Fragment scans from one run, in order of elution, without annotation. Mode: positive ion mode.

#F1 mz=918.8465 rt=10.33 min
strong (>30%): 918.8414 88.1129
medium (5-30%): 613.8870
weak (<5%): 614.8909 915.9124

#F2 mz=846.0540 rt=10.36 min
strong (>30%): 758.5590 575.5039
medium (5-30%): 549.4907 548.4705 548.5201 221.0822 429.3591

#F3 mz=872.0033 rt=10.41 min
strong (>30%): 598.4751 854.7364 574.4937 601.5538 577.5114
medium (5-30%): 551.5270 597.4776 574.4757 578.5023

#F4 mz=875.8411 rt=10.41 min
strong (>30%): 602.5182 576.5024 578.5174 601.5145 575.4990 577.5143 858.7568
medium (5-30%): 604.5325 574.4884 603.5339 840.7473 263.2367 580.5336 573.4851 872.9901
weak (<5%): 313.2734 579.5319 265.2520

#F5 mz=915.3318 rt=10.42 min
strong (>30%): 915.3281 611.8779 610.8707 612.8835
medium (5-30%): 613.8895 609.8651
weak (<5%): 614.8944

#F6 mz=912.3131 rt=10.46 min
strong (>30%): 912.3093
medium (5-30%): 608.8552 607.8548 609.8635 591.5319 610.8707 611.8792 895.7673 612.8864
weak (<5%): 625.5213 603.5316 613.5161 639.5360 601.5132 627.5297 599.5032 579.5304 605.5477

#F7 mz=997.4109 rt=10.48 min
strong (>30%): 88.1131 997.4056
medium (5-30%): 628.5343 980.7115 102.1303 89.1162 672.4755
weak (<5%): 980.7391 931.7694

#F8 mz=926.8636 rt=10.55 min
strong (>30%): 605.5482 625.5175 627.5327 909.7875
medium (5-30%): 653.5476 577.5171 287.2365 603.5334 579.5333 341.3054 339.2897 269.2265 203.1788
weak (<5%): 891.7721 313.2619 599.5002 629.5462 923.8531

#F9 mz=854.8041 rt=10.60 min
strong (>30%): 854.7947
medium (5-30%): 580.5287 581.5306 579.5222 553.5055 554.5087
weak (<5%): 551.4925 552.5100 552.4876 555.5213 578.5147 582.5424 565.5098 696.5872 555.4972 578.4968 609.5645 551.5222

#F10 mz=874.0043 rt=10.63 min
strong (>30%): 576.5237 575.5223 856.7647 600.5095
medium (5-30%): 574.5013 786.6028 599.4991 601.5148 578.5560 602.5190 573.4995 578.5093
weak (<5%): 578.5291 577.5305 551.5146 591.5314 838.7122 591.5184

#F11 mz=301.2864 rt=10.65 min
strong (>30%): 301.2901 180.9778 214.1548
medium (5-30%): 241.0360 240.2360 147.1183 132.9317 88.1141 188.9960 133.0992 189.1635 127.0870
weak (<5%): 284.1863 119.0860 121.1051 284.2889 83.0901 107.0864

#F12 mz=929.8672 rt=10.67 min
strong (>30%): 630.5509 912.8058 632.5661 628.5351 656.5666 629.5481 631.5636 606.5506 600.5043 602.5192 578.5201
medium (5-30%): 627.5317 604.5353 577.5141 605.5464 601.5157 599.5022 655.5619

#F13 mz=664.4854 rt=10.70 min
strong (>30%): 369.3502 496.2722 608.3934 552.3338 647.4515 577.4141 629.5109 629.5414
medium (5-30%): 563.3929 563.4079 647.5443 646.5483 135.1174 495.2592 102.1316 88.1107 383.1515 551.3259

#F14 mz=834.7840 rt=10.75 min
strong (>30%): 537.5207 834.7835 561.5209
medium (5-30%): 575.5012 817.7640 184.0732 535.5051 563.5369 577.5152 589.5496 774.5770
weak (<5%): 533.4915 547.4753 565.5534 313.2725

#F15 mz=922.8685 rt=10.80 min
strong (>30%): 922.8585
medium (5-30%): 577.5153 649.5145 905.7569 88.1134 623.4978 575.4976
weak (<5%): 605.5461 601.5156 625.5126 311.2317 576.5039 835.5970 606.5496 580.5313 603.5376 59.0639 603.5160

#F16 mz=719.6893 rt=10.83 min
strong (>30%): 398.3858 397.3819
medium (5-30%): 370.3547 369.3512
weak (<5%): 702.6241 161.1317

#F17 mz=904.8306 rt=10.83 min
strong (>30%): 904.8256 603.5296 605.5446 607.5605 631.5623
medium (5-30%): 575.5004 577.5154 887.8019
weak (<5%): 263.2360 579.5315 901.9403 341.3032 633.5781 265.2513

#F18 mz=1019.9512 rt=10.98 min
strong (>30%): 1019.9460 369.3504
medium (5-30%): 937.8121
weak (<5%): 737.6816 731.6664 651.5931 737.7091

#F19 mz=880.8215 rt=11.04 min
strong (>30%): 880.8278 579.5331
medium (5-30%): 607.5640 635.5956 551.5034
weak (<5%): 523.4645 593.5466 663.6348 863.7665 495.4419 580.5544 581.5358 606.5692 581.5772 820.6023

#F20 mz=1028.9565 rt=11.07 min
strong (>30%): 1028.9525
medium (5-30%): 88.1132
weak (<5%): 635.9419 634.9356 1012.0550 1025.6760

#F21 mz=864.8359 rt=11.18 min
strong (>30%): 591.5682 864.8322 565.5518
medium (5-30%): 563.5378 593.5829 847.8056 577.5169 619.6017 605.5490
weak (<5%): 549.4832 579.5334

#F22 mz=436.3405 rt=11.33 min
strong (>30%): 149.0226 88.1122 391.2903 279.1545
medium (5-30%): 419.3035 167.0373 102.1263 391.2726 419.3435 401.3172 261.1467 167.0276 113.1293
weak (<5%): 74.0936

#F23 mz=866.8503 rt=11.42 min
strong (>30%): 593.5835 866.8418
medium (5-30%): 565.5539 849.8214 579.5325 551.5016
weak (<5%): 621.6121

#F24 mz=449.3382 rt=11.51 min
strong (>30%): 449.3391 59.0632
weak (<5%): 102.1292 88.1126 366.1966 89.1163 369.3003

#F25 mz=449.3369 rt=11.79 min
strong (>30%): 449.3394 59.0626
weak (<5%): 102.1279 88.1124 350.3427

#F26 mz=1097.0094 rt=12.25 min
strong (>30%): 1097.0135
medium (5-30%): 797.7291 799.7487 601.5138
weak (<5%): 1079.9872 629.5456 769.7003 775.7401

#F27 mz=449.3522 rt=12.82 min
strong (>30%): 59.0630
weak (<5%): 102.1280 88.1137 350.3376

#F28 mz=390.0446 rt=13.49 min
strong (>30%): 88.1129 294.9079 329.8643 276.8922 355.2791
medium (5-30%): 329.9531 312.9232 373.1825 329.9719 102.1264 107.9679 346.0201 304.8958 264.0203 355.0711 269.9661 330.0183 284.9025

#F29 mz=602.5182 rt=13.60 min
strong (>30%): 88.1128
medium (5-30%): 417.2562 212.1176 416.2597 525.2144 385.3232 384.3195
weak (<5%): 133.0867 585.4387 441.3740 415.2491 585.4069

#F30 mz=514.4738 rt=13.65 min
strong (>30%): 514.4814 88.1132 413.2652
medium (5-30%): 497.3870 329.2061 328.2033 497.4621 102.1292 327.1981
weak (<5%): 89.0605 133.0860 100.1131 116.1434 429.2366 178.1149 119.0830

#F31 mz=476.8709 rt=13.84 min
strong (>30%): 416.8742 416.8972 345.0892 269.0397 364.1742 356.9355 263.0209 416.9786 417.0362 476.8685 128.9545 263.0905
medium (5-30%): 347.9965 88.1153 86.0959

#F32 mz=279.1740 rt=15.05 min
strong (>30%): 98.9759 159.0322 149.0226
medium (5-30%): 219.0895 158.9950 219.0536 201.0455 88.1129
weak (<5%): 205.0853 54.9883 158.0118

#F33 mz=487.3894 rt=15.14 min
strong (>30%): 88.1133
medium (5-30%): 102.1294 427.3252 97.0765 329.2442 89.1174 400.2812 59.0643
weak (<5%): 400.2430 470.4106

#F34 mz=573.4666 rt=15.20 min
strong (>30%): 573.4639
medium (5-30%): 59.0626 453.1771
weak (<5%): 538.4885 513.1711 513.2366 413.2634 384.3242 88.1139 513.2123 556.4177 415.2714 102.1283 383.3147 356.2919 355.2829 513.1448

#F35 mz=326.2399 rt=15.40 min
strong (>30%): 88.1128
medium (5-30%): 309.2242 265.9552 239.1519 89.1159 265.9893 107.9670 102.1289
weak (<5%): 243.1866 284.1568 225.1679 127.0855 266.1543 241.1915

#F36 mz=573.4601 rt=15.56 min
strong (>30%): 573.4627
medium (5-30%): 59.0626
weak (<5%): 453.1787 415.2697 538.4881 513.2057 556.4276 513.1718 413.2628 88.1136 355.2763 513.2553 513.2905 356.2753

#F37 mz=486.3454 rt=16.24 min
strong (>30%): 88.1130
medium (5-30%): 426.0554 102.1299 399.2469 59.0620 469.4218
weak (<5%): 469.3963 269.1067 413.2810 469.3657 451.4178

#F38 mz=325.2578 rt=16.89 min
strong (>30%): 88.1132 325.2610
medium (5-30%): 238.1549 242.1856 264.9901 208.1699 223.1078 308.2590
weak (<5%): 267.1549 84.0820 127.0862 196.1442 283.1643 102.1285 265.0392 224.1771 180.1753 224.1378

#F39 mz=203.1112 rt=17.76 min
strong (>30%): 143.0551 82.9990 101.0089 203.1129
medium (5-30%): 143.0189 102.1287
weak (<5%): 102.0932 101.9508 161.0662 111.0044

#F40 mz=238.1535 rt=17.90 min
strong (>30%): 88.1134 238.1559
medium (5-30%): 196.1431 196.1105 84.0816 89.1166 136.9230 221.1548
weak (<5%): 155.0798 154.0960 112.0520 137.0691 137.0332

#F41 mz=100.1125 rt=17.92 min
strong (>30%): 55.0572 83.0872 100.1142
weak (<5%): 53.0416

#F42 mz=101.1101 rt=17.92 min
strong (>30%): 101.1105 59.0626
medium (5-30%): 56.0605 84.0899 55.0592
weak (<5%): 60.0495 83.0895 83.0001 54.0444

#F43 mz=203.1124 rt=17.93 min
strong (>30%): 82.9991 143.0552 101.0082 203.1122
medium (5-30%): 143.0202 142.9689
weak (<5%): 101.9471 143.0345 161.0608 98.0972

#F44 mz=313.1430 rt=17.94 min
strong (>30%): 149.0232 91.0558 313.1422 205.0861
medium (5-30%): 239.0673
weak (<5%): 296.1948 254.1520 65.0397 212.0870 192.8775 88.1114 221.1608 212.0988 102.1267 159.1196 121.0268

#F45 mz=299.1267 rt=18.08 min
strong (>30%): 187.0006 130.9382 299.1259 243.0629
medium (5-30%): 98.9764 158.9957 88.1132 216.9492 219.0538 212.1385 96.9508 180.9766 159.0327 153.0141 239.0202 102.1267 238.9119 198.0885

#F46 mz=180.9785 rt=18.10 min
strong (>30%): 180.9797 121.1236 98.9756 61.0675 140.0035
medium (5-30%): 153.0685 140.0230 103.1106 111.0847 139.0577 102.9741

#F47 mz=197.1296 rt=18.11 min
strong (>30%): 197.1281 155.0822 113.0363
medium (5-30%): 152.9316 141.0909 137.1064 88.1204 113.0507
weak (<5%): 178.8955 179.1202 70.9592 155.9718 155.0538 114.9450 58.0699 155.1159 123.0825 137.8984

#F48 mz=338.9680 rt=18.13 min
strong (>30%): 338.9663 256.9651 158.9965 98.9755
medium (5-30%): 219.0172 219.0543 159.0325 174.9369 279.0699 278.9838 180.9776 218.9299 216.9886 214.9546 219.0873 102.1299 279.1107 158.9057

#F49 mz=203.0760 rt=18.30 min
strong (>30%): 143.0548 82.9989 101.0089
medium (5-30%): 143.0187 203.0760
weak (<5%): 161.0657 111.0046 161.0937 102.0927

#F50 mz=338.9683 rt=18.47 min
strong (>30%): 338.9666 256.9637 158.9963 98.9762
medium (5-30%): 219.0530 159.0322 219.0148 102.1285 180.9775 219.0899 279.0417
weak (<5%): 216.9841 257.0005 279.1104 214.9528 279.0743 218.9488 278.9169

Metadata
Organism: Rattus norvegicus
Study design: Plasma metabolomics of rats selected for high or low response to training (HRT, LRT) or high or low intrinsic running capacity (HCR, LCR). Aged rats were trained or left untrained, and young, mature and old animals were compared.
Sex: Female
Method: RP LC-QTOF
Strain: high responder to training (HRT)
Treatment: untrained control
Time: 106 week of age
Material: plasma
Study: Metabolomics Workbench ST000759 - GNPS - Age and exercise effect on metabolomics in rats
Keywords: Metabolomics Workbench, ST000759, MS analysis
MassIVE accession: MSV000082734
